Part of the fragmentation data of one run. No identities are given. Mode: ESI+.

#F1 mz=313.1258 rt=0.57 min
57.071 2
71.086 2
83.050 3
85.028 2
85.065 3
91.054 5
136.049 2
151.039 4
214.124 2
255.084 2
291.016 2
295.116 3
313.125 100

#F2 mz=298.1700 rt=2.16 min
71.049 54
81.070 44
83.049 32
93.070 45
95.049 66
95.086 44
97.065 47
99.044 100
101.060 34
107.049 71
107.086 63
109.065 62
109.101 33
111.081 57
123.081 62
125.060 37
125.096 49
127.076 39
127.112 52
133.101 44
135.081 63
137.096 32
139.075 33
149.096 34
151.112 35
153.091 60
155.107 49
165.091 45
175.112 33
177.091 34
195.101 39
221.118 33
245.153 32
263.127 36
263.163 43
298.168 47

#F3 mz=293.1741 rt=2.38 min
71.049 26
81.070 26
83.049 17
93.070 24
95.086 27
97.065 19
99.044 36
99.081 15
101.060 19
105.070 20
107.086 33
109.065 22
109.101 21
119.086 25
121.101 25
123.081 33
125.060 19
125.096 24
127.112 38
133.101 20
135.081 16
135.117 18
137.096 15
139.112 26
145.101 15
147.117 27
149.096 29
155.107 22
163.112 14
165.091 14
175.148 14
203.128 30
241.144 35
259.154 29
275.200 16
293.173 100

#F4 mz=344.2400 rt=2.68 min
71.050 80
81.070 52
83.049 42
85.065 36
93.070 50
95.086 62
97.065 71
99.044 76
107.086 61
109.065 52
109.101 54
111.081 50
119.086 47
121.101 43
123.081 100
125.096 74
127.112 83
133.101 43
137.096 36
139.076 48
141.091 99
151.112 44
153.091 50
155.107 57
163.076 68
165.091 36
183.102 86
209.118 38
209.154 100
227.164 48
267.159 89
291.159 37
291.196 67
309.170 73
309.206 48
327.181 45

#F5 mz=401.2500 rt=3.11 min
55.055 36
59.050 42
71.050 47
79.054 40
81.070 73
83.049 42
83.086 40
85.065 42
93.070 71
95.049 50
95.086 66
97.065 50
97.101 67
99.044 90
107.086 75
109.065 45
109.101 65
111.081 59
119.086 45
121.101 64
123.081 59
125.060 37
125.096 100
127.112 47
133.101 41
137.096 36
139.112 55
141.091 46
143.107 34
151.112 42
153.091 58
155.107 39
163.112 38
167.107 35
183.102 36
365.234 40

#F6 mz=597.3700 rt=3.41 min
59.050 11
71.050 13
81.070 19
83.049 10
85.065 10
93.070 19
95.049 12
95.086 25
97.065 10
97.101 11
99.044 19
107.086 23
109.065 14
109.102 14
111.081 12
119.086 19
121.101 11
123.080 24
125.096 31
127.076 19
131.086 9
133.102 13
135.081 17
143.107 16
145.101 12
147.117 13
149.097 13
151.112 12
153.091 15
155.107 10
163.112 10
165.091 14
167.107 11
191.106 9
193.122 10
597.366 100

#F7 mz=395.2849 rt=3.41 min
71.050 54
81.070 50
85.065 63
93.070 79
95.086 77
99.044 78
99.080 43
101.060 39
105.070 45
107.086 100
109.065 62
109.101 62
119.086 43
121.101 56
123.081 62
125.060 46
125.096 95
127.076 38
127.112 91
133.101 52
135.081 37
137.096 39
145.101 41
147.117 54
149.096 53
151.112 37
155.107 66
159.117 38
163.112 50
165.128 47
173.132 47
189.128 50
191.144 47
209.118 70
209.153 53
295.227 39

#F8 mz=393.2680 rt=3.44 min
71.050 23
71.086 24
81.070 21
83.049 15
85.065 24
93.070 24
95.086 30
97.065 18
99.044 46
99.081 35
105.070 18
107.086 36
109.065 31
109.101 25
119.086 19
121.101 27
123.081 32
125.096 44
127.076 20
127.112 25
133.101 16
135.081 17
147.117 21
149.096 21
155.107 16
159.117 16
163.112 18
165.091 19
205.122 27
223.133 22
293.210 15
319.222 15
335.189 16
353.200 24
375.257 15
393.263 100

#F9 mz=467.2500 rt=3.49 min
71.050 46
81.070 53
83.050 32
85.065 49
93.070 63
95.049 50
95.086 50
99.044 100
99.080 33
101.060 35
107.086 67
109.065 54
109.101 56
111.081 37
119.086 46
121.065 36
121.101 57
123.081 62
125.096 64
127.112 47
131.086 33
133.101 69
135.081 44
137.096 46
140.068 44
145.101 33
147.117 41
149.060 32
149.097 43
151.112 44
153.091 38
155.107 32
163.112 48
165.091 39
183.101 45
223.132 61

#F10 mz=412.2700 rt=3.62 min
69.070 38
71.050 44
81.070 75
83.049 39
85.065 38
93.070 81
95.086 75
99.044 100
99.081 34
107.086 84
109.065 49
109.101 64
111.081 43
119.086 51
121.101 54
123.081 50
125.060 35
125.096 72
127.112 43
133.101 58
135.081 34
135.117 32
141.091 34
145.102 35
147.117 44
149.096 35
151.112 32
155.107 39
159.117 36
163.112 40
165.091 36
167.107 34
181.123 33
209.117 83
359.222 35
377.232 67

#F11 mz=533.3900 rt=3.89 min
55.055 6
59.050 5
67.055 6
69.070 5
81.070 11
83.050 5
83.086 8
85.065 5
93.070 11
95.049 5
95.086 13
97.065 6
97.101 13
99.044 5
99.081 7
107.086 13
109.065 6
109.101 11
111.081 8
119.086 6
121.102 6
123.081 6
125.096 17
133.102 5
135.081 5
149.060 12
153.092 5
189.113 9
213.113 9
227.128 12
245.140 6
275.126 7
317.172 7
343.213 5
447.348 5
533.384 100

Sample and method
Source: Homo sapiens
Mass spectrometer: Q Exactive
Sample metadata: extract: ethanol-water (9:1); material: arm skin swab; time: day 3; method: C18 reverse phase, positive ESI, Q Exactive
Accession: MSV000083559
